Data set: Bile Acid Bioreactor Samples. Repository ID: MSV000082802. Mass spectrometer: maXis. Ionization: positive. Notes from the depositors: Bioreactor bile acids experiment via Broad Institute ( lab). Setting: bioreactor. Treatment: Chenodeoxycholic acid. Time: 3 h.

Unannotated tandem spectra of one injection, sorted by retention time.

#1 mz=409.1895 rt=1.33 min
mz,intensity
101.0736,72
118.0700,111
124.0928,57
128.1067,72
129.0708,59
130.0489,51
132.0800,107
144.0821,53
146.0622,594
147.0606,64
155.1188,64
156.0582,57
188.0713,999
189.0693,212
192.0370,62
192.1435,66
199.1017,105
211.1160,51
215.0194,53
217.1070,52
234.1216,85
310.8512,64
314.1211,67
345.1659,51
402.9340,53

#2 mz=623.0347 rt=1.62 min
mz,intensity
289.9414,53
291.9383,40
329.9603,37
331.9574,94
333.9479,39
351.9583,79
353.9533,55
393.9701,204
413.9776,138
415.9712,106
455.9895,182
457.9835,61
475.9942,162
477.9911,388
478.9876,49
540.0073,939
541.0084,127
558.0163,301
559.0181,36
623.0312,999

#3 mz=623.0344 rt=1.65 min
mz,intensity
125.9918,42
287.9453,33
289.9431,58
291.9369,38
331.9551,79
333.9464,39
351.9588,78
353.9536,44
393.9692,158
395.9678,32
413.9755,125
415.9739,134
455.9883,174
457.9821,51
475.9935,206
477.9887,392
478.9896,48
540.0068,999
541.0093,93
558.0184,262
559.0134,35
623.0321,873

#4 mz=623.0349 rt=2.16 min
mz,intensity
125.9907,33
289.9412,58
290.9279,40
291.9383,36
311.9465,33
331.9530,80
333.9467,33
351.9592,73
353.9564,43
393.9701,202
395.9680,34
413.9777,136
415.9734,106
455.9879,183
457.9852,71
475.9943,186
477.9892,375
478.9879,39
540.0063,999
541.0074,92
558.0176,352
559.0176,44
623.0325,849

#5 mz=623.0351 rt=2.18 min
mz,intensity
289.9415,59
290.9306,38
291.9378,38
329.9597,34
331.9560,101
351.9606,68
353.9577,54
393.9720,192
395.9652,48
413.9785,101
415.9712,92
455.9868,181
457.9833,79
475.9940,171
477.9895,375
478.9877,55
540.0062,909
541.0093,103
558.0187,278
559.0209,41
602.0222,38
623.0321,999

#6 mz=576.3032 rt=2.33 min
mz,intensity
120.0818,125
155.0916,137
199.1083,80
213.1237,107
217.1323,478
234.1124,79
235.1174,112
244.1239,178
245.1281,545
246.1325,109
249.0908,116
266.1227,231
314.1713,999
315.1463,77
315.1737,277
316.1862,77
331.1598,320
350.2030,102
363.1812,244
428.2213,302
429.2164,215
454.2342,78
470.2456,82
481.1892,67
499.2409,68
501.2539,78
573.3065,112
574.2549,185

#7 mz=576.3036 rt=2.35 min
mz,intensity
110.0742,89
120.0735,43
213.1254,122
217.0793,64
217.1201,369
218.1348,122
227.1080,108
230.1125,49
235.1131,61
244.1289,112
245.1283,272
246.1330,64
266.1207,69
267.1366,49
314.1724,999
315.1718,165
316.1732,50
331.1624,156
339.1988,47
341.1588,45
350.2037,69
363.1785,107
428.2137,169
455.2192,56
470.2383,54
517.2622,53
522.1595,62
573.3100,62

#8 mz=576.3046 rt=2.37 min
mz,intensity
155.0920,30
183.1499,27
195.1138,24
217.1192,212
218.1239,30
226.1186,21
235.1179,51
245.1275,79
249.0984,28
266.1219,98
267.1201,21
296.1617,31
314.1703,999
315.1718,173
331.1611,26
350.2054,25
363.1786,99
419.7220,35
428.2141,38
500.2355,21
524.3105,35
573.3116,78
574.3146,31
576.2964,104

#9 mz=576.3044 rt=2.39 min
mz,intensity
110.0712,24
155.0940,36
167.1164,22
195.1125,52
203.1036,27
211.1436,21
213.1261,23
217.1190,229
218.1287,21
235.1178,31
245.1273,53
266.1245,92
314.1716,999
315.1748,161
316.1820,24
331.1605,47
363.1773,68
419.7190,29
420.2207,24
428.2183,48
468.2478,24
500.2369,41
573.3130,75
574.3142,31
576.2965,75

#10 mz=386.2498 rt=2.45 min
mz,intensity
84.0430,64
95.0571,91
101.0717,83
110.0716,999
127.0852,61
155.0921,329
166.0583,98
169.1371,87
183.1495,492
184.1518,76
189.1216,120
195.1508,151
197.1264,101
202.1118,95
207.1242,273
208.1065,115
211.1438,187
217.1205,68
220.1165,64
221.1018,105
235.1186,313
248.1157,87
249.0965,227
266.1240,305
286.1760,247
300.1438,78
346.1458,62
363.1791,101

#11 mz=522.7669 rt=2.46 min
mz,intensity
86.0956,154
130.0473,81
131.1142,150
148.0619,187
157.0943,172
185.0936,432
203.1023,79
217.0809,148
217.1203,180
225.1255,189
235.0948,536
239.1572,71
240.1289,165
242.1487,305
244.1305,95
245.0752,159
245.1302,68
296.1190,68
314.1393,178
332.1454,999
333.1375,96
355.2144,68
373.1623,116
444.2525,98
449.2338,80
457.2326,70
472.1930,68
472.2356,215

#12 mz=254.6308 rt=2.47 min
mz,intensity
84.0461,110
96.0429,52
108.0806,45
110.0715,999
111.0748,88
136.0857,70
139.0445,64
141.0637,73
143.1163,114
150.0403,52
157.0811,76
165.1011,50
166.0621,49
169.0586,57
177.0585,52
178.1040,52
178.1340,74
181.0916,48
192.0465,52
195.1237,47
207.1521,51
209.1026,139
210.0587,273
211.0708,64
214.1204,53
227.1155,157
236.1372,57
251.1517,48

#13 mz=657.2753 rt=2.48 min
mz,intensity
86.0988,64
147.0694,41
157.0958,165
158.0788,40
185.0913,390
186.0967,114
187.1065,41
202.0603,44
203.0953,66
215.1334,46
217.1198,70
235.0868,130
236.1017,89
244.0891,74
258.1105,71
289.1562,43
296.1248,119
298.1315,42
314.1339,88
314.1703,44
332.1462,999
333.1470,117
334.1521,49
374.1153,69
377.1811,52
411.1893,46
423.1976,45
472.2380,42

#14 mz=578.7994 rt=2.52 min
mz,intensity
110.0746,57
120.0456,40
126.0565,37
155.0954,50
189.1350,40
203.1066,39
207.1263,40
211.1457,39
217.1181,999
218.1217,167
223.1476,44
229.1527,111
231.0970,66
244.1341,42
245.1070,36
245.1298,63
314.1719,319
315.1732,79
350.1308,55
354.1765,73
376.1856,46
429.2164,68
469.2061,37
472.2306,36
514.2880,68
576.2759,58
577.2750,92
578.7925,157

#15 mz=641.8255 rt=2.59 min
mz,intensity
86.0991,29
120.0652,43
130.0488,46
133.0622,30
201.1244,41
217.1196,226
218.1283,35
227.1102,35
244.1304,45
245.1296,30
252.0834,32
269.1087,104
276.1067,52
277.1165,37
298.1058,29
314.1710,999
315.1739,202
316.1757,74
326.1440,31
332.1446,30
353.1500,36
397.1669,96
455.2491,33
485.7627,33
573.3165,57
609.2939,35
631.2723,31
641.8215,90

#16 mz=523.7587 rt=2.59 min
mz,intensity
84.0441,39
102.0540,43
110.0728,40
116.0334,37
129.0672,44
129.1046,42
133.0598,86
136.0784,52
182.0439,50
199.1082,75
201.1269,51
203.1103,39
211.1414,90
213.1247,44
216.0944,40
217.1189,999
218.1224,85
226.1243,52
227.1175,45
229.1182,81
231.0977,84
243.1091,38
244.0905,69
244.1260,37
245.1122,180
314.1701,749
315.1727,70
490.2830,42

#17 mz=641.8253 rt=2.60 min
mz,intensity
126.0545,23
166.0585,23
183.1489,26
195.1106,47
217.1189,193
218.1205,24
241.0949,25
244.1262,34
244.1427,36
252.0764,31
269.1085,128
270.1109,32
314.1716,999
315.1726,216
316.1765,57
332.1482,59
360.1378,26
363.1783,31
397.1671,152
398.1716,27
428.7026,25
476.2699,26
485.7327,39
573.3182,57
574.3152,37
631.2742,27
640.2759,30
641.8203,83

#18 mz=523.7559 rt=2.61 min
mz,intensity
102.0551,33
129.1011,135
133.0615,77
147.0789,31
198.0888,27
199.1072,62
201.1238,126
202.1210,32
203.1004,57
217.1186,999
218.1239,105
227.1064,28
229.1163,112
231.1043,29
237.1230,28
244.0926,77
244.1319,84
245.1143,248
246.1161,54
296.1709,26
314.1698,293
315.1756,63
344.1770,34
346.1817,26
358.1534,28
443.2051,38
474.2415,30
490.2982,28

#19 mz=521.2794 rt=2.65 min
mz,intensity
86.0961,34
129.1030,101
133.0616,47
198.0969,28
199.0649,30
199.1070,114
201.1228,287
217.1182,999
218.1225,59
227.1047,28
229.1172,197
230.1196,34
231.0983,33
242.1901,36
243.1296,27
244.0934,62
244.1267,73
245.1134,327
246.1185,65
259.0939,34
314.1708,64
327.2121,34
342.0925,28
358.1614,71
372.1761,44
376.1557,25
437.2354,32
443.2154,84

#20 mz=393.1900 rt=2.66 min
mz,intensity
110.0714,515
116.0704,221
120.0829,254
129.1024,115
136.0787,372
137.0816,83
143.1159,95
147.1124,92
155.0542,92
157.1331,86
169.1282,83
183.1126,134
191.0788,95
198.1316,180
200.1091,91
209.1213,91
227.1000,92
235.1219,90
243.1313,126
245.1125,999
246.1156,213
249.1339,141
249.1618,164
279.1385,92
296.1176,110
296.1563,94
337.1794,93
372.2273,98

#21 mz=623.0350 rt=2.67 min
mz,intensity
125.9930,39
289.9423,58
290.9265,40
331.9528,99
351.9613,80
353.9560,44
373.9653,50
393.9697,200
395.9656,43
413.9764,129
415.9740,135
416.9621,41
455.9872,176
457.9856,66
475.9924,244
477.9897,403
478.9914,60
540.0064,998
541.0092,108
558.0164,303
623.0316,999

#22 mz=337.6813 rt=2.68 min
mz,intensity
107.0607,68
110.0724,162
120.0813,88
129.0667,70
129.1018,239
130.0497,331
136.0737,359
137.0815,171
143.1179,999
144.1235,93
147.0761,839
155.0844,83
163.1214,83
171.1086,80
195.1476,75
197.1266,72
218.0926,64
220.0912,67
222.0327,69
227.1009,295
233.1276,674
244.1286,927
244.1670,103
245.1278,101
261.1219,130
263.1318,81
266.1612,85
268.1715,68

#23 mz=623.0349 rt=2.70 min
mz,intensity
217.1173,36
269.9323,35
289.9420,45
290.9250,36
331.9536,101
351.9584,68
353.9554,54
393.9712,183
413.9758,126
415.9747,104
455.9883,176
457.9871,53
475.9947,194
477.9910,370
478.9824,37
540.0057,944
541.0116,97
558.0146,262
559.0227,36
623.0324,999

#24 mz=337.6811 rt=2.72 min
mz,intensity
98.0594,26
102.0552,56
115.0872,42
129.1017,33
130.0499,150
136.0764,223
137.0787,44
143.1177,543
144.1196,42
147.0762,527
148.0799,27
169.0959,27
169.1355,22
171.1134,77
197.1273,40
227.1037,230
228.1072,26
233.1281,542
234.1333,42
244.1286,999
245.1310,99
261.1236,146
262.1241,44
263.1284,20
268.1632,32

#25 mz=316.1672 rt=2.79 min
mz,intensity
84.0808,33
98.0605,31
104.0530,31
112.0889,76
120.0812,86
129.1037,193
130.0502,84
139.0879,33
157.1097,41
175.1202,56
183.1237,194
185.0896,40
186.1288,35
195.0760,69
200.1491,243
212.1017,36
213.0892,158
222.1227,68
227.1152,124
229.1550,77
231.1506,30
240.1351,104
241.1331,45
255.1092,119
272.1356,999
273.1399,140
304.1653,50
309.1907,40

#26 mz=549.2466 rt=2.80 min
mz,intensity
86.0958,41
101.0716,63
129.0664,50
147.0770,70
183.1481,137
211.1436,256
213.0859,53
227.1038,56
229.1541,784
230.1573,95
240.0964,42
241.0820,158
243.1113,49
244.1295,999
258.1077,103
310.2131,67
316.1888,97
343.1960,53
351.1323,55
355.1273,48
369.1389,124
372.1517,45
407.2695,40
420.1470,36
466.1526,51
484.1660,43
501.1926,90
547.2473,306

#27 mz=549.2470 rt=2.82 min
mz,intensity
101.0706,60
129.0655,30
130.0507,27
147.0763,48
183.1501,95
195.0753,40
211.1440,142
213.0872,43
227.1020,29
229.1542,705
230.1560,86
241.0811,116
243.1096,40
244.0943,51
244.1287,999
258.1087,69
310.2159,62
316.1883,32
343.1948,68
355.1212,42
369.1390,110
370.1387,29
373.1412,33
440.2471,31
463.2531,36
483.1831,44
484.1702,35
501.1940,40

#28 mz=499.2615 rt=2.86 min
mz,intensity
110.0715,105
126.0575,61
183.1501,93
187.0718,79
187.1087,69
191.0834,68
195.1101,65
199.1055,149
217.0791,49
217.1177,999
218.1203,103
227.0996,60
230.1155,73
244.1398,47
259.0933,78
266.1246,74
267.1126,48
296.1607,89
314.1699,939
315.1723,207
316.1857,45
328.6790,52
346.1522,138
363.1766,220
446.2174,130
447.2189,61
474.2093,763
475.2133,138

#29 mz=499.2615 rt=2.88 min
mz,intensity
86.0964,45
110.0732,48
126.0548,36
155.0932,27
183.1467,35
191.0797,48
195.1123,56
199.1083,77
217.1185,986
218.1233,64
227.1023,30
229.1538,26
230.1145,43
266.1256,125
296.1613,136
302.1600,24
314.1705,999
315.1740,154
316.1747,24
339.2010,26
346.1515,198
347.1503,34
363.1755,187
364.1750,34
446.2125,131
447.2176,55
474.2089,700
475.2083,152

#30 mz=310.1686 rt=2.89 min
mz,intensity
84.0822,109
104.0535,367
110.0694,41
115.0863,36
120.0817,230
129.1023,246
130.0874,176
147.1124,361
148.1121,43
152.0696,56
175.1178,39
183.1475,38
194.0763,42
195.1125,49
199.1248,43
201.1100,49
209.1268,35
217.1344,455
218.1383,49
226.1584,212
227.1432,76
244.1641,999
245.1276,99
245.1679,149
246.1299,70
251.1220,43
274.1589,39
300.1707,107

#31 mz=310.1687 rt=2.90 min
mz,intensity
84.0801,175
86.0959,28
101.1060,50
102.0562,29
104.0522,233
116.0750,29
120.0799,369
124.0726,29
125.0758,35
126.0741,30
129.1019,270
130.0855,188
136.0752,39
139.1226,32
147.1129,568
167.1185,34
181.0980,45
209.1322,55
217.1340,432
218.1378,31
226.1555,232
227.1367,58
236.1392,28
238.1299,46
244.1660,999
245.1272,136
245.1709,111
300.1707,111

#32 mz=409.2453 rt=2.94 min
mz,intensity
83.0598,106
84.0439,39
88.0356,41
98.0983,69
110.0680,65
113.0715,39
114.0551,37
115.0875,41
136.0806,32
139.1232,999
140.1257,61
153.1009,399
159.0770,58
167.1168,134
169.1330,194
181.0965,68
183.1563,43
187.0738,42
195.1130,171
197.1231,54
209.0908,38
211.1444,54
215.1396,265
223.1038,32
226.1562,44
255.1308,54
298.1790,58
311.1987,34

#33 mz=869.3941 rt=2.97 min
mz,intensity
227.0986,92
230.1138,115
243.1334,76
296.1261,254
296.1638,174
324.1555,615
325.1584,148
347.1971,106
348.1770,220
393.1769,195
409.2441,229
428.2082,108
437.2359,318
494.2252,149
522.2181,999
523.2208,335
607.3094,214
635.3033,619
636.3055,194
653.3289,130
654.3159,86
670.3394,410
671.3282,443
672.3279,218
750.3238,68
850.4025,107
851.3776,105
869.3964,109

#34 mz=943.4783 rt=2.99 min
mz,intensity
186.1204,46
214.1175,52
230.1160,56
284.1277,224
301.1574,49
369.2163,63
397.2062,355
398.2119,109
447.2559,51
496.2750,295
497.2408,96
497.2697,96
498.2419,50
593.2880,48
610.3176,284
611.3259,80
625.3160,122
626.3232,67
693.3997,43
709.3917,122
710.3932,64
711.3942,54
730.3578,999
731.3653,400
732.3748,98
838.4352,141
925.4570,43
943.4695,733

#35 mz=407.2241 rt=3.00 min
mz,intensity
129.1005,104
141.0641,75
147.0743,122
150.0925,95
159.0771,263
171.1115,104
183.1471,508
187.0719,303
199.1073,144
211.1456,384
212.1448,110
215.1416,248
216.1250,76
217.1169,999
218.1193,125
227.1001,86
240.1373,81
244.1304,250
245.1110,150
263.1725,88
284.1198,140
286.1408,132
291.1698,118
293.1833,131
294.1809,130
311.1956,109
312.1918,188
318.1736,135

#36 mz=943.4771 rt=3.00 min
mz,intensity
186.1239,48
230.1104,147
244.1319,81
261.1161,47
284.1230,330
285.1186,50
299.1120,45
332.1549,50
369.2077,88
397.2072,286
398.2096,47
457.1413,55
496.2766,219
497.2722,47
511.2690,65
528.3176,46
610.3267,123
611.3303,58
625.3203,148
709.3842,142
710.3986,59
711.3809,56
730.3583,999
731.3698,330
732.3734,94
838.4267,52
925.4539,53
943.4691,671

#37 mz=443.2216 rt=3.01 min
mz,intensity
86.0989,74
110.0709,291
116.0694,337
120.0814,88
129.1029,129
166.0601,115
183.1151,117
187.1059,75
197.1270,209
199.1075,163
203.1221,95
207.1228,74
213.1214,85
215.1409,211
217.1203,999
218.1205,171
227.1027,127
228.1404,82
229.1106,80
229.1513,243
235.1228,83
244.1276,133
244.1629,75
245.0733,79
266.1650,149
326.1637,74
355.1557,75
395.2020,113

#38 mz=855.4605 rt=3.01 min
mz,intensity
213.1293,136
214.1232,70
215.1389,75
226.1201,70
230.1131,499
231.1190,86
249.0994,82
284.1222,272
397.2094,294
398.2115,104
427.2516,84
496.2870,252
497.2290,78
497.2838,108
506.2641,91
508.2368,82
610.3124,150
625.3166,166
642.3409,926
643.3499,250
644.0120,999
645.0164,104
709.3874,203
799.7462,69
838.4362,154
839.4435,94
852.3693,75
855.4650,314

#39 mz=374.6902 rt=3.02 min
mz,intensity
84.0445,41
84.0819,27
101.1073,32
102.0560,51
104.0521,109
120.0811,56
122.0604,58
129.1035,124
130.0854,101
139.0863,35
140.0711,68
147.1133,274
167.0811,760
168.0836,67
185.0920,467
186.0974,40
188.0750,34
195.0763,35
209.1300,33
215.0848,43
217.1330,380
218.1350,31
226.1541,139
227.1513,33
233.0955,195
244.1650,999
245.1293,124
245.1689,141

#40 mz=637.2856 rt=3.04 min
mz,intensity
102.0577,56
167.1186,67
169.1348,65
183.1506,140
185.0887,82
198.1196,50
209.0923,67
211.1430,156
213.1601,53
217.0835,141
217.1174,381
226.1205,105
230.1136,184
244.1289,166
245.1210,64
267.1172,70
284.1246,63
294.1820,49
296.1584,79
312.1512,64
314.1717,999
315.1739,191
341.1835,282
345.1087,50
350.1685,211
355.1592,72
419.2343,77
472.2350,193

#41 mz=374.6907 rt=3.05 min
mz,intensity
84.0818,28
101.1053,24
102.0551,56
104.0529,42
120.0816,58
122.0584,28
129.1014,90
130.0865,70
140.0727,27
147.1117,233
167.0821,584
168.0830,55
185.0928,424
186.0965,39
195.0765,40
215.0850,36
217.1341,261
218.1375,62
226.1548,156
227.1419,25
233.0957,203
244.1658,999
245.1288,116
245.1687,108

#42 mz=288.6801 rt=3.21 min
mz,intensity
83.0606,23
86.0968,28
93.0453,33
95.0602,35
110.0713,999
111.0743,61
116.0706,221
138.0661,50
178.1338,393
179.1370,44
206.1283,50
223.1551,424
224.1581,52
251.1503,150
252.1532,24

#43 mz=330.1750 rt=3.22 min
mz,intensity
84.0443,74
86.0975,47
102.0540,134
103.0531,55
110.0714,97
120.0813,438
130.0509,122
141.1034,215
143.1176,374
148.0638,97
169.0986,134
171.1102,259
172.1177,60
196.1118,47
197.0990,53
197.1281,55
208.0725,49
217.1325,999
218.1367,200
225.0976,154
227.1063,108
245.1149,563
245.1646,101
246.1153,60
268.1655,195
279.1568,47
284.1165,54
316.1684,54

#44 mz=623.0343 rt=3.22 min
mz,intensity
229.1542,91
230.1124,56
289.9421,42
331.9533,65
351.9590,50
393.9679,132
413.9755,46
415.9734,89
455.9894,100
457.9820,56
475.9922,133
477.9881,288
478.9792,39
540.0060,773
541.0087,127
558.0175,224
623.0328,999

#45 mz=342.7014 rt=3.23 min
mz,intensity
86.0966,206
102.0543,47
133.0597,81
183.1505,73
185.1642,47
197.1284,81
211.1433,50
213.0873,304
214.0916,47
215.1396,999
216.1421,117
230.1133,189
243.1331,980
244.1375,110
338.2048,20
340.1886,33

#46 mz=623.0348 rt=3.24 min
mz,intensity
269.9390,38
289.9438,87
290.9306,38
331.9536,118
351.9596,71
353.9543,60
373.9642,40
393.9715,190
413.9763,138
415.9715,117
455.9872,182
456.9879,34
457.9803,49
475.9916,174
477.9887,376
478.9718,41
540.0071,974
541.0081,125
558.0162,265
559.0117,36
623.0322,999

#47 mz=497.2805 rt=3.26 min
mz,intensity
86.0966,24
114.0917,25
115.0867,25
126.0910,41
141.0645,51
141.1050,21
147.0759,22
154.0872,28
155.0804,59
169.0656,52
183.0780,217
183.1492,999
184.0799,47
184.1510,136
211.1431,72
229.1517,30
238.1151,113
239.1270,23
240.1678,28
244.1299,42
266.1127,668
267.1196,89
283.1409,26
328.2225,51
351.2024,448
352.2077,96
379.1962,46
380.1990,22

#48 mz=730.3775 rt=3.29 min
mz,intensity
155.0806,68
169.0954,74
171.1126,70
217.1309,271
226.1130,70
230.1121,165
231.1128,60
242.1461,159
244.1277,84
245.1167,999
246.1196,172
284.1224,350
316.1524,199
355.1596,82
358.2132,172
369.2134,128
392.1852,102
397.2123,162
458.2773,74
472.2379,83
486.2686,311
487.2763,85
489.2304,244
490.2414,74
514.2886,375
515.2853,132
560.2696,88
730.3766,200

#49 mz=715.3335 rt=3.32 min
mz,intensity
197.1297,84
212.1023,539
227.1028,209
229.1567,592
230.1100,262
244.1291,399
245.1149,376
246.1116,155
298.1736,116
326.1665,677
327.2184,82
372.1545,211
423.2307,85
440.2489,999
441.2476,718
443.2313,292
471.2249,354
472.2318,174
486.2596,113
489.2304,205
527.2510,142
600.2601,499
601.2682,155
668.3635,241
670.3981,79
712.3484,90
713.4265,90
715.3348,118

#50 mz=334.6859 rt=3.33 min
mz,intensity
86.0962,79
113.1087,31
115.0869,30
122.0603,36
125.0706,91
139.0866,62
141.1016,206
156.1028,332
166.0881,48
167.0819,310
183.1127,73
183.1487,112
184.1075,311
195.0763,200
201.1232,999
202.1276,101
212.1025,517
213.1029,49
229.1178,60
229.1538,502
230.1573,47
239.1380,46
263.1385,42
264.1357,55
267.1346,55
309.1438,120
310.1460,31
326.1722,42

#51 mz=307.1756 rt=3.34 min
mz,intensity
100.0228,338
101.0183,29
104.9986,110
107.0029,31
110.0748,34
132.1043,30
146.0275,999
147.0272,83
148.0195,45
155.1206,28
173.1331,27
182.1021,34
188.0740,32
199.0626,33
244.1369,31
260.1101,33
288.0354,30
